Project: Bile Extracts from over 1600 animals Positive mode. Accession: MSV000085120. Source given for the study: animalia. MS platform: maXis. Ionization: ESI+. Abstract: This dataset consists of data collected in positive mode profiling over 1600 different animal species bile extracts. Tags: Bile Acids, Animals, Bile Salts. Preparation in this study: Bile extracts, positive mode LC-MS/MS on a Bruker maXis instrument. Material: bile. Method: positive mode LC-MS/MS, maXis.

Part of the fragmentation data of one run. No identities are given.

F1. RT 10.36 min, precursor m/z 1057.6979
-----
> 226.9518;100
> 158.9673;77
> 782.5581;18
> 783.5732;16
> 853.7227;13
> 854.7319;10
> 599.4951;8
> 227.9676;7
> 853.6664;7
> 783.5153;7
> 359.0356;6
> 829.7202;5
> 339.0320;5
> 578.4887;5
-----

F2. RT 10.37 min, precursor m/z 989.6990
-----
> 853.7289;100
> 854.7156;44
> 782.5742;29
> 782.5305;19
> 783.5746;17
> 855.7147;15
> 146.9858;15
> 853.6280;12
> 854.6405;12
> 597.4770;10
> 577.5075;9
> 599.4878;9
> 855.6110;9
> 600.5084;8
> 571.4724;8
> 549.4885;6
> 854.0088;6
> 135.0028;6
> 783.4733;6
> 158.9760;6
> 403.2907;6
> 724.4794;5
-----

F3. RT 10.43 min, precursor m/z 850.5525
-----
> 146.9818;100
> 782.5698;96
> 599.5084;77
> 723.4866;75
> 783.5684;44
> 577.5132;34
> 571.4485;28
> 784.5807;26
> 549.4886;24
> 237.2280;21
> 600.5101;20
> 599.4326;20
> 724.4835;20
> 549.4589;18
> 597.4678;15
> 578.5034;14
> 576.4985;12
> 95.0844;12
> 163.1512;12
> 724.4050;12
> 848.6703;11
> 575.4952;11
-----

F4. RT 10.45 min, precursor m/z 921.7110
-----
> 853.7197;100
> 854.7310;74
> 855.7446;15
> 782.5606;13
> 549.4849;12
> 146.9872;12
> 853.6024;11
> 600.5020;9
> 783.5712;8
> 599.5012;8
> 571.4648;7
> 577.5128;7
> 599.4594;6
> 723.4723;6
> 853.5358;6
> 572.4784;6
> 597.4745;5
> 783.5346;4
> 239.2396;4
> 550.4777;4
> 578.5126;4
> 725.5106;3
-----

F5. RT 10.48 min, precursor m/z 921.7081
-----
> 853.7246;100
> 854.7307;55
> 146.9852;12
> 782.5734;11
> 723.4926;11
> 855.7326;9
> 577.5073;9
> 783.5766;9
> 600.4947;9
> 599.4954;8
> 782.5016;7
> 856.7509;7
> 571.4670;6
> 597.4827;5
> 853.5457;5
> 576.5093;4
> 549.4649;4
> 577.4391;4
> 724.5112;4
> 164.9986;3
> 585.4828;3
> 854.5473;3
-----

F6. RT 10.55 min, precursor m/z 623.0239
-----
> 540.0074;100
> 623.0192;98
> 477.9615;61
> 558.0128;49
> 393.9742;48
> 125.9965;44
> 455.9762;41
> 539.9501;35
> 289.9393;32
> 393.9388;29
> 413.9756;28
> 245.9408;27
> 158.9693;26
> 475.9922;26
> 415.9499;23
> 292.9130;21
> 331.9563;21
> 144.1371;19
> 287.9229;18
> 456.9936;18
> 182.9472;18
> 290.9198;17
-----

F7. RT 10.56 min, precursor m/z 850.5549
-----
> 146.9833;100
> 782.5648;70
> 599.5009;58
> 723.5007;53
> 571.4697;32
> 577.5121;26
> 783.5775;26
> 549.4781;23
> 783.5149;20
> 724.4890;17
> 783.4559;17
> 575.5031;15
> 184.0780;15
> 164.9957;14
> 597.4700;12
> 784.5815;10
> 600.4990;10
> 782.4581;10
> 578.5204;8
> 107.0819;8
> 467.2608;8
> 550.5004;7
-----

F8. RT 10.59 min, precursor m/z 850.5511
-----
> 782.5536;100
> 146.9827;70
> 599.5012;54
> 723.4887;47
> 783.5679;39
> 599.4625;36
> 577.5024;31
> 571.4659;30
> 184.0774;28
> 783.5342;28
> 578.5275;25
> 549.4857;22
> 575.5109;19
> 724.4820;19
> 597.4600;19
> 550.5002;17
> 600.5003;16
> 601.5079;16
> 265.2566;15
> 164.9982;15
> 578.4644;13
> 784.5592;13
-----

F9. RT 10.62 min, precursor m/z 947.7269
-----
> 879.7377;100
> 880.7496;47
> 597.4989;17
> 881.7543;17
> 808.5876;11
> 146.9845;11
> 626.5110;11
> 625.5116;9
> 882.7403;8
> 809.5672;7
> 603.5199;7
> 575.4865;7
> 133.0802;6
> 599.4609;6
> 782.5636;5
> 639.4465;5
> 878.6785;5
> 109.1091;5
> 597.3905;5
> 880.5409;5
> 798.6213;5
-----

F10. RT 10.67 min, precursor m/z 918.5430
-----
> 853.7275;100
> 854.7285;30
> 146.9903;17
> 782.5711;13
> 723.4983;10
> 549.4968;7
> 915.2015;7
> 783.5792;7
> 599.4979;7
> 578.5215;6
> 577.5248;6
> 575.5065;6
> 597.4745;5
> 853.5654;5
> 575.4687;5
> 599.4212;4
> 571.4534;4
> 723.4437;4
> 855.6968;4
> 600.5052;4
> 782.5019;3
> 916.1722;3
-----

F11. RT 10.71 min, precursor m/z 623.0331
-----
> 623.0319;100
> 540.0032;87
> 477.9963;81
> 558.0113;46
> 475.9756;41
> 475.9986;38
> 393.9810;32
> 331.9384;28
> 540.9915;25
> 289.9450;19
> 289.9796;18
> 415.9559;17
> 455.9759;17
> 340.3443;16
> 371.9767;16
> 539.8280;15
> 539.9362;15
> 290.8510;15
> 413.9622;14
> 539.8928;14
-----

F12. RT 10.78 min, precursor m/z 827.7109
-----
> 827.7075;100
> 573.4638;12
> 184.0690;11
> 549.4915;11
> 551.5098;9
> 577.5222;9
> 545.4521;9
> 523.4600;9
> 239.2438;9
> 146.9907;6
> 577.4874;6
> 599.4952;6
> 578.5109;6
> 95.0916;6
> 279.2222;6
> 572.4708;5
> 149.1345;5
> 461.3143;5
> 645.4727;4
> 109.1045;4
> 825.5927;4
-----

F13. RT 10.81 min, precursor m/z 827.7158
-----
> 827.7180;100
> 549.4855;28
> 571.4785;13
> 521.4404;8
> 146.9859;8
> 461.3450;7
> 550.4772;7
> 574.4772;6
> 572.4650;6
> 577.5021;6
> 264.1042;6
> 551.5078;6
> 545.4630;5
-----

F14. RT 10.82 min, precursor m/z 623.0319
-----
> 539.9925;100
> 623.0336;100
> 477.9897;63
> 475.9947;40
> 558.0021;37
> 541.0170;36
> 455.9825;32
> 415.9577;29
> 353.9462;26
> 559.0242;26
> 289.9456;24
> 393.9670;24
> 309.9585;23
> 329.9543;23
> 457.9879;22
> 413.9762;22
> 311.2971;22
> 395.9748;21
> 394.9659;20
> 290.9032;17
> 331.9573;16
-----

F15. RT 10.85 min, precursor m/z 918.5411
-----
> 853.7297;100
> 854.7196;41
> 854.6750;19
> 782.5615;19
> 723.4837;15
> 599.5045;11
> 783.5725;10
> 571.4816;10
> 146.9899;10
> 575.4957;9
> 599.4393;8
> 855.7363;8
> 577.5072;7
> 549.4923;7
> 783.5178;6
> 549.4399;6
> 578.4662;6
> 600.4899;6
> 724.5073;6
> 226.9533;5
> 597.4819;5
> 571.4468;5
-----

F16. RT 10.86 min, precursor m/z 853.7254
-----
> 853.7310;100
> 146.9846;39
> 599.4920;30
> 577.5045;19
> 597.4827;17
> 600.5034;17
> 782.5610;14
> 783.5740;13
> 549.4860;13
> 121.1071;11
> 571.4763;10
> 850.6848;9
> 550.4727;9
> 147.9893;8
> 851.6901;8
> 675.5217;7
> 723.4876;7
> 575.4961;6
> 265.2484;6
> 123.1242;6
> 600.4665;6
> 193.2010;6
-----

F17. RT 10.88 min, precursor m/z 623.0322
-----
> 540.0146;100
> 623.0401;90
> 477.9921;72
> 475.9991;30
> 331.9511;28
> 245.9451;27
> 289.9374;24
> 415.9512;22
> 558.0156;21
> 393.9791;19
> 541.0026;19
> 352.9417;19
> 327.9623;18
> 457.9669;18
> 540.0796;17
> 435.9801;15
> 476.9669;15
> 244.9233;14
> 169.0216;14
> 287.9496;13
-----

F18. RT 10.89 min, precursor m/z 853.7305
-----
> 853.7291;100
> 146.9870;32
> 571.4742;17
> 783.5732;16
> 782.5725;14
> 599.4689;13
> 577.5049;12
> 599.5043;11
> 600.5084;11
> 723.5032;11
> 851.6713;9
> 578.5347;8
> 550.4955;7
> 724.4915;6
> 549.4976;6
> 147.9843;6
> 850.6547;6
> 550.4537;5
> 725.5236;5
> 572.4177;5
> 723.4269;5
> 653.5628;4
-----

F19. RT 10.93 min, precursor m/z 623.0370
-----
> 623.0387;100
> 539.9989;90
> 477.9901;52
> 558.0024;33
> 413.9716;31
> 289.9409;24
> 455.9802;24
> 393.9596;21
> 620.4556;21
> 539.9290;20
> 621.4286;18
> 351.9505;18
> 493.9783;17
> 477.9305;17
> 395.9639;17
> 331.9415;16
> 266.9214;16
> 557.9164;16
> 309.9305;15
> 541.0079;14
-----

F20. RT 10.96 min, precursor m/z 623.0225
-----
> 540.0030;100
> 477.9918;66
> 455.9901;42
> 558.0289;38
> 393.9743;37
> 340.3544;37
> 475.9942;35
> 413.9771;27
> 539.9437;26
> 351.9687;21
> 620.4059;21
> 289.9389;21
> 288.9932;20
> 245.9386;20
> 267.9086;18
> 190.9609;17
> 331.9528;17
> 332.9476;17
> 455.9366;17
> 290.9370;17
> 414.8803;16
> 416.9669;16
-----

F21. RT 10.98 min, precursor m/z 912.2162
-----
> 912.2183;100
> 361.0264;15
> 853.7213;10
> 240.0978;10
> 431.0900;9
> 299.0724;8
> 239.0939;7
> 225.0464;7
> 356.0758;7
> 430.0924;6
> 301.0476;6
> 355.0698;6
> 827.7096;6
> 242.0951;6
> 357.0757;5
> 359.0226;5
> 241.0990;4
> 723.4816;4
> 375.0689;4
> 217.1962;4
> 302.0650;4
> 169.0366;4
-----

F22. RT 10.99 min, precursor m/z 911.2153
-----
> 911.2192;100
> 239.1010;8
> 359.0320;7
> 355.0634;6
> 225.0465;6
> 299.0599;5
> 429.0918;5
> 430.0876;5
> 167.0593;4
> 357.0713;4
> 360.0188;4
> 361.0241;3
> 431.0888;3
> 356.0576;3
> 241.0950;2
> 149.0544;2
> 433.0729;2
> 355.0304;2
> 430.0523;2
> 239.0719;2
> 420.9892;2
> 227.0354;2
-----

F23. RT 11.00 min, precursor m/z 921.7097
-----
> 853.7273;100
> 854.7346;43
> 855.7267;25
> 146.9883;12
> 571.4733;11
> 599.5123;11
> 549.4930;11
> 782.5788;10
> 855.6719;8
> 429.0946;7
> 572.4718;6
> 783.5864;6
> 355.0680;5
> 577.5120;5
> 854.5626;5
> 575.4955;5
> 600.4934;5
> 299.0605;5
> 601.4864;5
> 853.5364;5
> 918.1761;4
> 359.0249;4
-----

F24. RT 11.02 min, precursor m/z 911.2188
-----
> 911.2186;100
> 355.0713;6
> 239.0975;5
> 429.0915;5
> 431.0875;4
> 357.0635;4
> 299.0645;3
> 359.0310;3
> 225.0423;3
> 356.0750;3
> 430.0750;3
> 300.0638;2
> 240.0959;2
> 167.0652;2
> 360.0246;2
> 361.0259;2
> 301.0605;2
> 418.9888;1
> 429.0469;1
> 358.0693;1
> 295.1039;1
> 241.0964;1
-----

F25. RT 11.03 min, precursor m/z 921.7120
-----
> 853.7272;100
> 854.7307;61
> 853.6371;18
> 855.7192;15
> 855.7614;15
> 918.2036;12
> 599.4766;10
> 146.9841;9
> 577.5150;8
> 782.5677;7
> 854.5942;7
> 572.4752;6
> 549.4910;6
> 783.5914;5
> 855.6558;5
> 571.4812;5
> 853.5617;5
> 597.4879;5
> 359.0233;5
> 851.7003;4
> 576.5060;4
> 597.4446;4
-----

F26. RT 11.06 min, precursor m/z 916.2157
-----
> 913.2155;100
> 914.2137;75
> 912.2141;48
> 916.2150;22
> 912.9956;6
> 853.7214;4
> 146.9847;4
> 913.9885;3
> 911.2075;3
> 782.5703;3
> 782.5013;2
> 723.4778;2
> 783.5714;2
> 599.4651;1
> 912.8603;1
> 724.5087;1
> 913.7932;1
> 850.6569;1
> 913.8948;1
-----

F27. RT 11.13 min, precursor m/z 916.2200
-----
> 913.2114;100
> 914.2159;75
> 912.2135;51
> 916.2130;26
> 782.5650;4
> 912.9832;3
> 914.0266;3
> 853.7166;3
> 911.2086;3
> 723.4836;2
> 146.9872;2
> 913.9691;2
> 599.4976;2
> 912.9278;2
> 783.5754;2
> 912.0316;2
> 723.4261;1
> 913.5548;1
> 913.8033;1
> 783.5254;1
> 911.9442;1
> 577.4926;1
-----

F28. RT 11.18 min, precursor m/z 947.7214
-----
> 879.7355;100
> 359.0276;94
> 239.0930;86
> 355.0681;80
> 429.0874;73
> 299.0617;58
> 880.7396;56
> 167.0561;39
> 225.0442;31
> 356.0700;27
> 285.0130;24
> 881.7686;24
> 597.4839;22
> 431.0826;22
> 430.0870;22
> 360.0255;21
> 357.0711;18
> 240.0901;16
> 881.7136;16
> 415.0322;14
> 300.0573;13
> 358.9690;12
-----

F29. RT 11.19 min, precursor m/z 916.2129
-----
> 913.2139;100
> 914.2114;83
> 912.2122;47
> 916.2115;16
> 782.5648;4
> 782.5229;3
> 913.9695;3
> 146.9829;3
> 783.5740;3
> 723.4979;2
> 911.1586;2
> 599.4910;2
> 913.8503;2
> 853.7366;2
> 853.6754;2
> 577.5115;2
> 912.9653;2
> 911.8357;2
> 911.2251;1
> 723.4315;1
> 913.9010;1
> 912.8739;1
-----

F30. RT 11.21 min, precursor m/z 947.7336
-----
> 879.7493;100
> 880.7518;77
> 299.0618;72
> 239.0977;67
> 359.0297;50
> 355.0698;48
> 429.0892;45
> 225.0441;31
> 881.7452;29
> 356.0681;25
> 430.0896;22
> 597.4719;18
> 300.0667;17
> 167.0620;17
> 360.0257;16
> 373.0752;16
> 285.0115;14
> 357.0594;13
> 431.0744;12
> 361.0193;10
> 879.5867;9
> 599.5009;8
-----

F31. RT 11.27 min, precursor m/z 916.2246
-----
> 913.2230;100
> 914.2184;83
> 912.2117;39
> 914.0822;10
> 782.5770;8
> 853.7326;5
> 723.4779;3
> 783.5583;3
> 913.9673;3
> 723.4159;3
> 911.1998;2
> 146.9937;2
> 577.5255;2
> 599.5183;2
> 239.0939;2
> 912.8829;2
> 597.4933;2
> 783.4966;2
> 912.9317;2
> 913.4522;1
> 121.1051;1
> 910.7992;1
-----

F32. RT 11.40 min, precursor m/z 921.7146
-----
> 853.7298;100
> 854.7396;41
> 146.9865;16
> 783.5728;13
> 782.5931;13
> 855.7145;11
> 855.6694;11
> 575.5158;11
> 723.5114;8
> 599.4932;8
> 783.5123;8
> 782.5233;7
> 853.5909;7
> 597.4777;6
> 723.4216;6
> 723.4548;6
> 855.6097;5
> 856.7351;5
> 725.5107;5
> 571.4039;5
> 572.4760;5
> 784.5742;5
-----

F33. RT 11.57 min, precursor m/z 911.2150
-----
> 911.2091;100
> 239.0963;19
> 355.0538;14
> 225.0344;12
> 360.0248;12
> 356.0710;11
> 299.0293;9
> 430.0607;9
> 429.0829;8
> 167.0552;8
> 357.0695;8
> 299.0645;8
> 430.0964;8
> 359.0213;6
> 300.0683;6
> 418.9981;6
> 296.1049;6
> 302.0661;6
> 421.9714;6
> 361.0095;6
> 225.0616;5
> 287.0148;5
-----

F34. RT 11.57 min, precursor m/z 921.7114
-----
> 853.7249;100
> 854.7050;56
> 855.7410;27
> 782.5668;24
> 855.7083;23
> 146.9857;22
> 723.4961;21
> 599.4884;15
> 600.4785;13
> 784.5818;12
> 597.4964;10
> 783.5814;9
> 724.4806;9
> 578.5221;9
> 577.5154;8
> 783.5351;8
> 856.6925;7
> 263.2293;7
> 725.4998;7
> 576.5209;6
> 854.5555;6
> 571.4290;6
-----

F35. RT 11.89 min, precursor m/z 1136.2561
-----
> 1136.2501;100
> 355.0701;16
> 356.0734;16
> 357.0627;13
> 371.0974;13
> 430.0793;12
> 429.0951;12
> 299.0618;11
> 373.1005;10
> 372.0980;9
> 356.0295;9
> 431.0974;9
> 359.0281;8
> 359.0595;8
> 301.0658;6
> 285.0098;6
> 373.0614;6
> 445.1141;6
> 226.9578;5
> 431.0561;5
> 300.0640;5
> 360.0170;5
-----

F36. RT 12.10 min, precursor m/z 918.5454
-----
> 782.5682;100
> 146.9857;65
> 723.4815;48
> 599.4991;41
> 783.5763;36
> 853.7298;26
> 724.4918;24
> 226.9516;17
> 600.5064;17
> 854.7337;15
> 784.5591;14
> 915.2081;11
> 578.5223;10
> 599.4521;10
> 724.3942;8
> 853.6337;8
> 782.3904;8
> 783.4099;8
> 749.5148;8
> 579.5184;7
> 625.4607;7
> 850.5695;6
-----

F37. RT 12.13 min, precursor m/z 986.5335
-----
> 782.5669;100
> 783.5660;49
> 146.9837;23
> 723.4697;20
> 226.9590;14
> 724.5006;13
> 243.9445;11
> 599.5064;11
> 430.9120;11
> 600.5013;9
> 853.7106;9
> 724.4250;8
> 713.2482;8
> 158.9680;7
> 600.4759;7
> 782.4238;7
> 854.7183;7
> 577.4755;7
> 577.5179;7
> 540.8184;6
> 447.8586;6
> 784.5237;6
-----

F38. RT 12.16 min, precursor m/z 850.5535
-----
> 782.5706;100
> 146.9864;95
> 723.4840;47
> 599.5067;36
> 783.5673;34
> 577.5166;27
> 724.4930;21
> 226.9566;21
> 600.4978;20
> 184.0749;19
> 784.5727;15
> 578.5204;7
> 577.2511;7
> 782.4109;7
> 725.4879;6
> 723.3547;6
> 724.3903;5
> 578.2856;5
> 147.9918;5
> 175.9626;4
> 467.2510;4
> 468.2805;4
-----

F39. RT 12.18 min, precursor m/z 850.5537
-----
> 782.5655;100
> 146.9862;97
> 723.4935;53
> 783.5683;47
> 599.4974;45
> 724.4941;25
> 600.5049;24
> 184.0775;23
> 577.5178;20
> 578.5230;12
> 784.5719;10
> 226.9546;10
> 725.4890;7
> 577.2869;6
> 165.0032;5
> 467.2405;5
> 526.3243;4
> 147.9867;4
> 782.3708;4
> 158.9695;4
> 713.2440;4
> 780.5105;3
-----

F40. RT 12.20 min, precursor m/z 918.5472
-----
> 782.5629;100
> 146.9863;68
> 783.5703;55
> 599.5025;46
> 723.4883;42
> 226.9536;25
> 724.4910;21
> 784.5783;13
> 600.5029;13
> 577.5193;12
> 578.5184;8
> 430.9160;6
> 467.2553;6
> 725.5021;6
> 164.9960;5
> 446.8885;4
> 577.4507;4
> 785.5954;4
> 362.9160;4
> 599.3934;4
> 851.5912;3
> 749.5062;3
-----

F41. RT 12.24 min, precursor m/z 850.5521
-----
> 782.5621;100
> 146.9855;85
> 723.4905;61
> 783.5684;53
> 599.4987;50
> 724.4919;25
> 577.5208;23
> 600.5029;15
> 784.5684;14
> 226.9525;12
> 578.5227;9
> 164.9950;8
> 184.0728;8
> 725.4954;6
> 601.5034;6
> 783.4627;5
> 200.9496;4
> 226.9238;4
> 782.3344;4
> 725.4504;4
> 158.9725;3
> 724.3571;3
-----

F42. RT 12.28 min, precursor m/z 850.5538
-----
> 146.9852;100
> 782.5663;95
> 723.4887;54
> 599.4943;53
> 783.5685;46
> 577.5118;28
> 724.4979;27
> 600.5027;23
> 184.0745;17
> 784.5638;14
> 578.5177;12
> 226.9528;9
> 725.5045;7
> 164.9937;7
> 782.4088;6
> 378.9152;4
> 723.3574;4
> 601.5087;4
> 226.9262;4
> 467.2670;4
> 239.2346;4
> 200.9555;3
-----

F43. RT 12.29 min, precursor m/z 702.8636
-----
> 226.9538;100
> 184.0776;32
> 158.9672;26
> 362.9277;12
> 227.9564;6
> 430.8927;5
> 294.9432;4
> 228.9578;4
> 159.9776;3
> 185.0730;2
> 186.0771;2
> 146.9737;2
> 294.8501;2
> 125.0021;2
> 226.8797;2
> 184.0120;2
> 326.9021;2
> 216.9518;2
> 359.8917;2
> 216.9310;2
-----

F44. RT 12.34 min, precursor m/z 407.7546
-----
> 355.1947;100
> 337.1804;42
> 353.1792;40
> 163.0156;25
> 335.1638;25
> 356.1971;21
> 327.1616;20
> 354.1828;19
> 240.1013;17
> 184.0761;16
> 185.0167;12
> 347.1913;11
> 125.0057;10
> 189.0078;10
> 336.1817;10
> 174.9940;9
> 333.1681;9
> 187.0044;9
> 191.0068;8
> 203.0152;8
> 181.0234;8
> 143.0009;8
-----

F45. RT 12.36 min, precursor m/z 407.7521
-----
> 355.1920;100
> 184.0752;39
> 163.0173;38
> 335.1613;36
> 337.1820;36
> 356.2017;27
> 125.0033;27
> 189.0092;19
> 353.1797;17
> 355.1372;17
> 338.1802;16
> 356.1705;14
> 181.0217;14
> 354.1889;14
> 205.0189;13
> 203.0258;12
> 347.1947;12
> 240.1012;10
> 185.0106;10
> 334.1582;9
> 329.1713;9
> 333.1402;9
-----

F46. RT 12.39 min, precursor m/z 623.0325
-----
> 540.0072;100
> 623.0331;98
> 477.9874;32
> 558.0171;31
> 393.9692;23
> 455.9821;22
> 475.9924;20
> 415.9730;16
> 413.9642;11
> 540.9984;10
> 331.9546;8
> 287.9478;7
> 289.9480;6
> 559.0150;6
> 351.9600;6
> 457.9806;6
> 290.9254;5
> 478.9717;5
> 539.9097;5
> 291.9199;5
> 125.9987;4
> 333.9515;4
-----

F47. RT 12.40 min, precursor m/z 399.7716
-----
> 339.2181;100
> 357.2321;48
> 115.9666;26
> 133.9761;25
> 331.2152;21
> 184.0759;21
> 151.9874;18
> 340.2259;17
> 125.0055;15
> 131.9778;14
> 163.0187;10
> 321.2121;10
> 181.0327;9
> 313.2111;9
> 117.9532;8
> 373.9592;8
> 395.9599;7
> 148.9656;7
> 256.0064;7
> 118.9722;6
> 194.9374;6
> 162.9981;5
-----

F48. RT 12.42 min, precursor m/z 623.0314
-----
> 623.0326;100
> 540.0078;93
> 477.9879;43
> 558.0193;33
> 475.9940;24
> 455.9875;22
> 393.9681;22
> 413.9729;14
> 415.9735;14
> 331.9501;12
> 351.9616;10
> 289.9439;9
> 541.0128;9
> 290.9301;7
> 373.9708;7
> 457.9858;6
> 329.9591;6
> 245.9409;6
> 478.9746;6
> 395.9693;5
> 287.9463;5
> 349.9594;5
-----

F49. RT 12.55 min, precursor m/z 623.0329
-----
> 540.0056;100
> 623.0338;87
> 558.0173;34
> 477.9900;33
> 393.9702;25
> 475.9926;23
> 455.9875;19
> 413.9750;18
> 331.9531;16
> 415.9727;11
> 541.0068;10
> 289.9429;9
> 351.9586;8
> 457.9798;7
> 353.9564;7
> 329.9605;6
> 333.9490;6
> 478.9818;6
> 559.0246;6
> 269.9402;5
> 290.9288;5
> 291.9361;5
-----

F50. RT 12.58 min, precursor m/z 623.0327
-----
> 540.0063;100
> 623.0324;94
> 477.9897;40
> 558.0175;36
> 475.9924;28
> 393.9721;24
> 455.9867;20
> 413.9764;17
> 541.0033;14
> 331.9570;13
> 415.9680;11
> 351.9568;9
> 289.9373;8
> 457.9840;7
> 373.9626;6
> 290.9314;6
> 478.9907;6
> 204.9771;5
> 287.9501;5
> 353.9537;5
> 559.0212;5
> 416.9613;5
-----

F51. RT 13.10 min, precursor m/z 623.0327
-----
> 623.0316;100
> 540.0052;98
> 477.9883;46
> 558.0189;33
> 475.9927;26
> 455.9873;24
> 393.9722;22
> 415.9709;17
> 413.9788;15
> 541.0086;13
> 331.9521;12
> 351.9576;9
> 289.9435;8
> 457.9836;7
> 287.9494;7
> 395.9672;6
> 290.9288;6
> 353.9568;5
> 291.9403;5
> 373.9682;5
> 411.9807;4
> 478.9806;4
-----

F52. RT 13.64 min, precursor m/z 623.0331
-----
> 540.0054;100
> 623.0305;94
> 477.9895;38
> 558.0172;35
> 475.9935;23
> 393.9699;21
> 455.9860;20
> 413.9766;14
> 415.9723;14
> 331.9546;13
> 541.0113;12
> 351.9603;8
> 289.9438;7
> 457.9883;7
> 353.9540;6
> 478.9804;6
> 333.9482;5
> 391.9779;5
> 290.9289;5
> 539.8901;4
> 287.9466;4
> 559.0275;4
-----

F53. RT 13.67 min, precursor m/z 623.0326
-----
> 540.0061;100
> 623.0316;98
> 477.9886;42
> 558.0201;38
> 393.9710;25
> 475.9938;22
> 455.9903;20
> 331.9550;15
> 413.9761;14
> 415.9717;14
> 541.0084;12
> 351.9632;10
> 457.9859;8
> 289.9424;7
> 478.9892;6
> 373.9626;5
> 353.9611;5
> 287.9485;5
> 333.9465;5
> 291.9398;5
> 290.9320;4
> 354.9432;4
-----

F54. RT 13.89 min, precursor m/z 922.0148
-----
> 922.0091;100
> 643.9718;8
> 301.1457;7
> 100.9212;6
> 789.9943;5
> 875.1854;5
-----
